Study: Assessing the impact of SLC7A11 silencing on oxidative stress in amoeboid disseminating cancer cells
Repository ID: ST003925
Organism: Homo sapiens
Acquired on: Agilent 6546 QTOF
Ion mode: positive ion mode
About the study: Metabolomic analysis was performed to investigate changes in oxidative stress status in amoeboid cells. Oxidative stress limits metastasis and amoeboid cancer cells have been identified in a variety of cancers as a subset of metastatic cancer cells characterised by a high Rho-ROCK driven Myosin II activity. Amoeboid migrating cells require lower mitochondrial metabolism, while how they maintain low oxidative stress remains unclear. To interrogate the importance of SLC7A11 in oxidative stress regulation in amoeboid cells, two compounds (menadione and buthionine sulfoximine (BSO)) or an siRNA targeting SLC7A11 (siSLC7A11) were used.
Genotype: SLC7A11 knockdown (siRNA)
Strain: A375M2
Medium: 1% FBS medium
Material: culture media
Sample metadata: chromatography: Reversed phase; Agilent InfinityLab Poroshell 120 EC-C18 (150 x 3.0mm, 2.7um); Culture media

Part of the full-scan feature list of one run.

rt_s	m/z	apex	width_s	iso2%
453	262.076	1.2e4	10	-
453	101.055	1.2e4	10	-
453	114.000	1.0e4	9	-
453	1663.372	8.9e3	12	-
453	304.093	8.0e3	5	-
453	214.041	7.3e3	10	-
453	239.551	6.3e3	11	-
454	684.184	4.6e4	6	16
454	276.142	3.3e4	5	-
454	131.037	2.6e4	6	-
454	133.052	2.2e4	14	-
454	339.123	2.0e4	9	-
454	148.063	1.9e4	11	-
454	118.085	1.2e4	8	-
454	214.073	1.1e4	13	-
454	278.069	1.0e4	12	-
454	402.151	8.5e3	14	-
454	478.096	8.4e3	12	-
454	114.036	8.2e3	14	-
454	184.096	7.2e3	4	-
455	273.142	2.5e4	6	-
455	227.137	2.5e4	13	-
455	279.568	2.0e4	13	-
455	165.024	1.9e4	12	-
455	1509.388	1.8e4	12	46
455	333.590	1.6e4	13	-
455	744.161	9.0e3	7	-
455	170.025	7.8e3	14	-
455	136.061	7.4e3	7	-
455	1576.390	7.2e3	10	-
455	1491.408	7.0e3	10	-
455	356.088	6.9e3	13	-
455	163.008	6.2e3	10	-
456	156.064	4.8e4	14	-
456	341.092	4.3e4	13	-
456	384.091	3.2e4	14	13
456	741.205	2.6e4	12	-
456	301.572	2.2e4	12	-
456	364.095	1.7e4	13	-
456	309.077	1.6e4	14	-
456	1486.408	1.3e4	9	-
456	324.117	1.1e4	12	-
456	293.058	8.1e3	9	-
456	310.588	7.8e3	13	-
456	270.557	7.3e3	11	-
456	112.049	7.2e3	5	-
456	343.064	6.9e3	12	-
457	537.132	4.7e4	13	-
457	745.355	3.6e4	5	-
457	1487.911	3.1e4	7	-
457	509.137	2.0e4	13	16
457	1490.411	2.0e4	10	-
457	145.052	1.8e4	14	-
457	906.260	1.7e4	10	25
457	294.066	1.4e4	14	-
457	489.119	1.2e4	12	-
457	367.064	1.0e4	13	-
457	233.057	1.0e4	16	-
457	429.086	9.1e3	14	-
457	118.016	8.6e3	13	-
457	1486.913	8.3e3	8	-
457	100.059	8.2e3	12	-
457	321.058	7.7e3	14	-
457	342.056	7.4e3	15	-
457	473.112	6.9e3	13	-
457	438.137	6.5e3	12	-
457	638.179	6.3e3	11	-
458	247.053	3.1e4	13	-
458	231.042	3.0e4	10	-
458	127.058	1.4e4	9	-
458	372.108	9.7e3	14	-
458	292.050	8.8e3	14	-
458	1575.388	7.4e3	10	-
458	212.007	6.9e3	12	-
458	1498.398	6.8e3	10	-
459	270.056	3.0e4	14	-
459	473.094	2.6e4	13	-
459	134.048	1.9e4	14	-
459	140.015	1.8e4	14	-
459	341.594	1.6e4	13	-
459	367.123	1.0e4	8	-
459	214.023	9.8e3	9	-
459	363.602	9.8e3	13	-
459	109.051	9.7e3	15	-
459	729.197	8.5e3	10	-
459	211.142	7.5e3	9	-
460	324.153	4.3e4	8	-
460	102.054	3.9e4	13	-
460	110.059	2.5e4	15	-
460	437.142	1.6e4	13	-
460	136.075	1.6e4	15	-
460	725.197	1.4e4	10	-
460	108.043	1.1e4	15	-
460	131.992	9.8e3	13	-
460	302.074	9.5e3	13	-
460	110.095	8.2e3	8	-
460	379.195	8.2e3	7	-
460	360.075	7.9e3	13	-
460	369.211	6.5e3	7	-
461	120.043	3.1e4	6	-
461	272.122	1.6e4	14	-
461	272.158	1.6e4	9	-
461	279.099	1.5e4	6	-
461	260.079	1.4e4	8	-
461	150.057	1.4e4	6	-
461	428.092	1.3e4	14	-
461	413.088	9.5e3	13	-
461	154.085	8.8e3	10	-
461	167.116	8.1e3	10	-
461	136.038	7.9e3	13	-
461	252.169	7.1e3	7	-
461	539.129	7.1e3	12	-
461	397.441	6.8e3	5	-
461	104.052	6.7e3	6	-
461	133.030	6.2e3	5	-
462	155.080	2.5e4	10	-
462	330.163	2.4e4	6	-
462	472.110	2.1e4	12	-
462	168.064	1.3e4	9	-
462	944.132	1.0e4	15	-
462	653.113	9.9e3	9	-
462	327.061	9.8e3	14	-
462	807.381	9.6e3	4	-
462	418.223	8.8e3	8	-
462	122.059	8.5e3	10	-
462	284.158	7.0e3	5	-
462	285.084	6.6e3	10	-
462	477.206	6.6e3	8	-
463	958.118	4.3e4	8	19
463	169.132	3.7e4	9	-
463	310.126	3.6e4	9	-
463	942.149	2.1e4	8	-
463	153.101	1.8e4	9	-
463	765.188	1.4e4	16	-
463	269.563	1.1e4	12	-
463	188.090	1.1e4	6	-
463	1134.080	9.7e3	7	-
463	410.554	9.2e3	8	-
463	996.064	8.2e3	7	-
463	305.082	6.7e3	4	-
463	367.146	6.4e3	8	-
463	382.576	6.4e3	5	-
464	167.080	4.3e4	11	-
464	433.166	3.9e4	6	19
464	411.184	2.6e4	8	-
464	295.125	2.6e4	7	-
464	788.170	1.5e4	6	-
464	452.134	1.4e4	7	-
464	498.535	1.3e4	6	-
464	100.075	1.3e4	7	-
464	199.052	1.2e4	5	-
464	980.095	1.1e4	8	42
464	964.132	1.0e4	6	-
464	264.119	8.8e3	7	-
464	383.592	8.4e3	16	-
464	358.194	6.7e3	5	-
464	804.134	6.5e3	7	-
464	198.072	6.5e3	6	-
465	158.959	3.8e4	6	-
465	118.920	3.8e4	6	-
465	277.077	3.7e4	7	-
465	122.070	2.8e4	6	-
465	426.101	2.6e4	4	-
465	294.104	2.4e4	8	-
465	390.879	2.1e4	7	-
465	176.970	2.1e4	5	-
465	384.112	1.6e4	4	-
465	477.107	1.5e4	4	-
465	186.074	1.3e4	5	-
465	218.938	1.3e4	7	-
465	102.925	1.2e4	5	-
465	313.136	1.2e4	4	-
465	116.940	1.2e4	6	-
465	168.087	1.2e4	5	-
465	554.140	1.2e4	4	-
465	302.194	1.0e4	4	-
465	198.939	9.1e3	5	-
465	180.928	8.5e3	5	-
465	277.114	7.0e3	5	-
465	182.079	6.6e3	7	-
465	671.191	6.5e3	13	-
466	273.057	2.3e4	6	-
466	236.898	1.4e4	5	-
466	279.064	1.2e4	4	-
466	328.136	1.2e4	9	-
466	769.052	1.2e4	4	-
466	428.826	1.2e4	5	-
466	246.933	9.6e3	6	-
466	293.042	8.4e3	5	-
466	376.890	6.4e3	6	-
466	200.928	6.3e3	11	-
467	285.080	3.9e4	7	-
467	137.045	3.9e4	8	-
467	247.086	2.7e4	5	-
467	455.026	2.2e4	8	-
467	412.860	1.1e4	15	-
467	320.078	1.1e4	6	-
467	477.006	7.5e3	8	-
468	486.121	1.5e4	7	-
468	220.933	1.5e4	15	-
468	352.145	1.3e4	10	-
468	428.163	1.3e4	5	-
468	364.017	1.3e4	12	-
468	519.172	1.2e4	5	-
468	567.053	1.1e4	11	-
468	180.087	1.1e4	7	-
468	350.117	7.9e3	9	-
468	334.109	7.0e3	7	-
468	150.061	6.8e3	11	-
468	466.122	6.5e3	5	-
469	204.032	3.5e4	13	-
469	167.088	3.1e4	13	-
469	444.141	2.7e4	6	-
469	585.153	1.7e4	5	-
469	119.079	1.4e4	13	-
469	404.189	1.3e4	7	-
469	275.108	1.1e4	7	-
469	538.120	1.0e4	12	-
469	609.218	9.7e3	6	-
469	190.016	8.1e3	11	-
469	146.059	7.2e3	13	-
469	508.103	7.0e3	9	-
470	289.087	4.8e4	9	-
470	613.188	4.8e4	7	8
470	429.231	3.6e4	6	-
470	306.096	3.4e4	8	-
470	657.150	3.3e4	5	-
470	202.051	3.0e4	9	-
470	651.134	3.0e4	6	-
470	184.041	2.9e4	9	-
470	542.987	2.3e4	8	-
470	132.051	2.1e4	12	-
470	336.150	1.8e4	7	-
470	679.133	1.7e4	5	-
470	260.089	1.7e4	9	-
470	494.144	1.5e4	8	30
470	160.021	1.5e4	7	-
470	532.102	1.4e4	9	-
470	160.041	1.4e4	10	-
470	564.970	1.2e4	8	-
470	127.061	1.2e4	9	-
470	673.116	1.2e4	5	-
470	527.021	1.0e4	8	-
470	549.003	8.8e3	9	-
470	505.030	8.5e3	8	-
470	696.969	8.4e3	9	-
470	326.076	7.8e3	8	-
470	827.094	7.7e3	6	-
470	570.986	7.6e3	8	-
470	893.042	7.4e3	3	-
470	607.134	7.0e3	4	-
470	156.010	6.9e3	11	-
470	718.950	6.4e3	9	-
470	865.042	6.2e3	5	-
471	106.047	4.6e4	13	-
471	131.037	2.4e4	8	-
471	269.054	2.1e4	10	-
471	407.223	2.1e4	6	-
471	360.123	1.1e4	9	-
471	262.076	1.0e4	8	-
471	227.101	1.0e4	7	-
471	451.213	1.0e4	14	-
471	251.075	9.9e3	8	-
471	183.057	8.6e3	8	-
471	261.073	8.5e3	7	-
471	249.082	6.6e3	8	-
471	223.049	6.3e3	8	-
471	129.043	6.2e3	10	-
472	385.242	3.4e4	6	-
472	101.037	2.1e4	13	-
472	558.953	9.2e3	9	-
473	383.189	3.6e4	5	-
473	506.113	2.4e4	7	-
473	159.029	2.1e4	9	-
473	405.171	1.9e4	6	-
473	485.354	1.2e4	4	-
473	682.073	1.2e4	8	-
473	812.201	9.4e3	8	-
473	190.051	9.2e3	9	-
473	467.164	9.2e3	9	-
473	156.100	8.8e3	12	-
473	366.006	7.9e3	13	-
474	339.123	4.1e4	9	-
474	390.130	2.6e4	9	-
474	512.127	2.1e4	7	-
474	104.048	1.9e4	13	-
474	593.088	1.8e4	7	17
474	319.133	1.3e4	6	-
474	131.055	1.3e4	13	-
474	200.090	1.2e4	9	-
474	599.104	1.1e4	7	-
474	192.032	7.2e3	11	-
474	106.041	6.9e3	9	-
474	489.145	6.4e3	7	-
474	528.092	6.3e3	5	-
475	534.187	3.4e4	11	-
475	104.063	3.3e4	13	-
475	117.056	2.0e4	13	-
475	518.209	1.9e4	11	-
475	353.132	1.8e4	11	-
475	106.064	1.0e4	13	-
475	810.324	9.2e3	12	-
475	572.135	7.7e3	7	-
475	578.150	6.5e3	8	-
475	545.070	6.3e3	11	-
476	210.048	2.8e4	12	-
476	401.976	1.7e4	13	-
476	283.070	1.5e4	4	-
476	148.074	1.2e4	13	-
476	391.091	1.1e4	10	-
476	531.083	1.1e4	11	-
476	519.212	1.1e4	11	-
476	242.915	9.5e3	9	-
476	397.108	9.3e3	5	-
476	417.942	9.1e3	12	-
476	234.059	9.0e3	12	-
476	204.041	7.4e3	10	-
476	250.037	6.3e3	11	-
477	423.140	4.1e4	4	-
477	407.163	1.5e4	4	-
477	445.122	9.0e3	6	-
477	564.151	8.1e3	7	-
478	258.071	3.2e4	6	-
478	483.188	2.7e4	4	-
478	198.951	2.3e4	9	-
478	456.006	1.8e4	5	-
478	224.087	1.2e4	6	-
478	418.048	1.1e4	5	-
478	116.033	1.1e4	4	-
478	320.119	9.3e3	9	-
478	420.037	8.7e3	6	-
478	160.095	8.7e3	5	-
478	609.988	8.2e3	5	-
478	113.058	7.8e3	4	-
478	200.057	6.7e3	5	-
478	512.149	6.4e3	6	-
479	261.088	2.3e4	10	-
479	128.001	1.5e4	6	-
479	653.135	1.3e4	7	-
479	471.972	9.2e3	7	-
479	217.102	8.3e3	5	-
479	246.933	6.4e3	11	-
480	710.073	2.6e4	5	-
480	753.218	1.7e4	5	-
480	150.076	1.2e4	5	-
480	716.088	1.1e4	5	-
480	198.939	6.9e3	11	-
480	230.059	6.4e3	21	-
481	262.040	4.2e4	5	-
481	110.059	3.9e4	5	-
481	540.126	2.6e4	5	-
481	115.085	2.0e4	5	-
481	517.144	1.8e4	5	-
481	433.202	1.6e4	6	-
481	211.386	1.5e4	5	-
481	991.320	1.4e4	4	-
481	211.402	1.2e4	4	-
481	732.052	1.1e4	7	-
481	1013.299	1.0e4	4	-
481	176.970	1.0e4	5	-
481	125.070	9.0e3	5	-
481	350.095	8.6e3	6	-
481	694.102	8.6e3	5	-
481	244.029	8.2e3	6	-
481	141.137	7.7e3	5	-
481	211.440	7.6e3	4	-
481	754.035	6.7e3	5	-
482	101.070	3.1e4	5	-
482	114.090	3.0e4	5	-
482	376.144	2.9e4	9	-
482	181.096	2.5e4	5	-
482	490.111	2.1e4	4	-
482	158.959	2.1e4	7	-
482	847.216	2.0e4	8	-
482	193.132	1.7e4	5	-
482	339.087	1.7e4	6	-
482	141.101	1.6e4	5	-
482	110.095	1.5e4	5	-
482	127.085	8.9e3	4	-
482	424.112	8.1e3	5	-
482	167.116	7.6e3	5	-
482	100.038	7.4e3	6	-
482	293.041	7.0e3	11	-
482	548.186	6.2e3	7	-
483	411.220	3.9e4	7	-
483	170.116	3.6e4	4	-
483	478.153	2.8e4	8	-
483	202.015	2.7e4	3	-
483	243.168	1.5e4	4	-
483	233.057	1.1e4	8	-
483	392.149	9.4e3	3	-
483	184.004	8.9e3	3	-
484	247.072	3.3e4	5	-
484	909.217	2.4e4	3	-
484	127.061	1.6e4	13	-
484	313.083	1.5e4	19	-
484	241.116	1.5e4	5	-
484	377.117	1.1e4	4	-
484	199.069	1.1e4	18	-
484	1344.345	8.9e3	3	-
